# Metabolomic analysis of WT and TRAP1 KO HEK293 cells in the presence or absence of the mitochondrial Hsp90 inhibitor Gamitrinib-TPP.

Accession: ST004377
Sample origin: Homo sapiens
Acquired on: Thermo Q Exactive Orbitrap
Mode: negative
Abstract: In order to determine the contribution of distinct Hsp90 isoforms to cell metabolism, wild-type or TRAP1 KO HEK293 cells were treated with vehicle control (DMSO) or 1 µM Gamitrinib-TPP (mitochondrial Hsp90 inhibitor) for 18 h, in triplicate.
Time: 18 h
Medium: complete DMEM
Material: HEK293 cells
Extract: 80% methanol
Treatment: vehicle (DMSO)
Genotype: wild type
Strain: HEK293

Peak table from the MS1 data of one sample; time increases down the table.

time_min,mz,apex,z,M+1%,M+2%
12.10,171.066,9.5e4,-,-,-
12.10,211.932,9.5e4,-,-,-
12.10,365.032,9.5e4,-,-,-
12.10,288.909,9.3e4,-,-,-
12.10,284.099,8.3e4,-,-,-
12.10,263.012,8.0e4,-,-,-
12.10,239.023,5.7e4,-,-,-
12.10,121.039,5.2e4,-,-,-
12.10,124.052,4.5e4,-,-,-
12.10,265.148,4.3e4,-,-,-
12.10,438.985,4.2e4,-,-,-
12.10,136.007,4.1e4,-,-,-
12.10,447.036,3.7e4,-,-,-
12.10,176.057,3.6e4,-,-,-
12.10,198.976,3.5e4,-,-,-
12.10,328.925,3.3e4,-,-,-
12.12,235.954,1.6e5,-,-,-
12.12,246.981,1.1e5,-,-,-
12.12,463.094,1.1e5,-,-,-
12.12,239.173,9.9e4,-,-,-
12.12,325.126,9.7e4,-,-,-
12.12,135.030,8.1e4,-,-,-
12.12,309.102,8.1e4,-,-,-
12.12,292.946,5.4e4,-,-,-
12.12,343.062,5.3e4,-,-,-
12.12,387.026,5.1e4,-,-,-
12.12,227.066,5.0e4,-,-,-
12.12,345.015,5.0e4,-,-,-
12.12,325.184,5.0e4,-,-,-
12.12,328.985,4.6e4,-,-,-
12.12,174.962,4.5e4,-,-,-
12.12,204.051,4.1e4,-,-,-
12.12,136.052,3.0e4,-,-,-
12.14,233.078,2.4e5,-,-,-
12.14,200.057,1.4e5,-,-,-
12.14,204.971,7.1e4,-,-,-
12.14,212.929,5.0e4,-,-,-
12.14,272.883,4.2e4,-,-,-
12.14,282.958,4.1e4,-,-,-
12.14,157.014,3.7e4,-,-,-
12.14,286.974,3.6e4,-,-,-
12.14,156.042,3.5e4,-,-,-
12.14,238.093,3.5e4,-,-,-
12.14,119.054,3.4e4,-,-,-
12.14,193.036,3.4e4,-,-,-
12.16,209.934,2.4e5,-,-,-
12.16,286.912,2.4e5,-,-,-
12.16,265.083,1.1e5,-,-,-
12.16,151.026,4.7e4,-,-,-
12.16,266.088,4.6e4,-,-,-
12.16,326.961,3.7e4,-,-,-
12.16,287.911,3.2e4,-,-,-
12.18,194.906,3.1e5,-,-,-
12.18,232.925,2.3e5,-,-,-
12.18,175.025,2.1e5,-,-,-
12.18,274.105,1.3e5,-,-,-
12.18,258.039,1.2e5,-,-,-
12.18,233.979,7.4e4,-,-,-
12.18,406.903,6.7e4,-,-,-
12.18,234.976,6.3e4,-,-,-
12.18,151.061,4.9e4,-,-,-
12.18,310.902,4.8e4,-,-,-
12.18,169.087,4.5e4,-,-,-
12.18,162.023,4.4e4,-,-,-
12.18,142.026,4.4e4,-,-,-
12.18,260.976,4.2e4,-,-,-
12.18,233.924,3.8e4,-,-,-
12.18,313.931,3.3e4,-,-,-
12.18,128.072,2.7e4,-,-,-
12.20,131.035,4.0e5,-,-,-
12.20,154.948,2.4e5,-,-,-
12.20,253.010,1.9e5,-,-,-
12.20,181.009,1.1e5,-,-,-
12.20,254.961,8.8e4,-,-,-
12.20,335.012,7.8e4,-,-,-
12.20,143.021,7.0e4,-,-,-
12.20,356.995,4.7e4,-,-,-
12.20,158.989,4.2e4,-,-,-
12.20,155.009,4.0e4,-,-,-
12.20,111.031,3.8e4,-,-,-
12.20,103.004,3.0e4,-,-,-
12.22,115.015,2.4e5,-,-,-
12.22,360.029,6.7e4,-,-,-
12.22,294.000,6.6e4,-,-,-
12.22,196.073,5.5e4,-,-,-
12.22,174.992,4.8e4,-,-,-
12.22,113.061,3.9e4,-,-,-
12.22,120.032,3.7e4,-,-,-
12.22,84.009,3.3e4,-,-,-
12.25,94.981,4.2e5,-,-,-
12.25,278.026,2.6e5,-,-,-
12.25,173.979,2.0e5,-,-,-
12.25,196.023,1.2e5,-,-,-
12.25,179.014,1.2e5,-,-,-
12.25,336.899,5.5e4,-,-,-
12.25,275.125,5.4e4,-,-,-
12.25,97.030,4.6e4,-,-,-
12.25,236.992,3.5e4,-,-,-
12.25,117.031,3.1e4,-,-,-
12.27,174.030,2.6e5,-,-,-
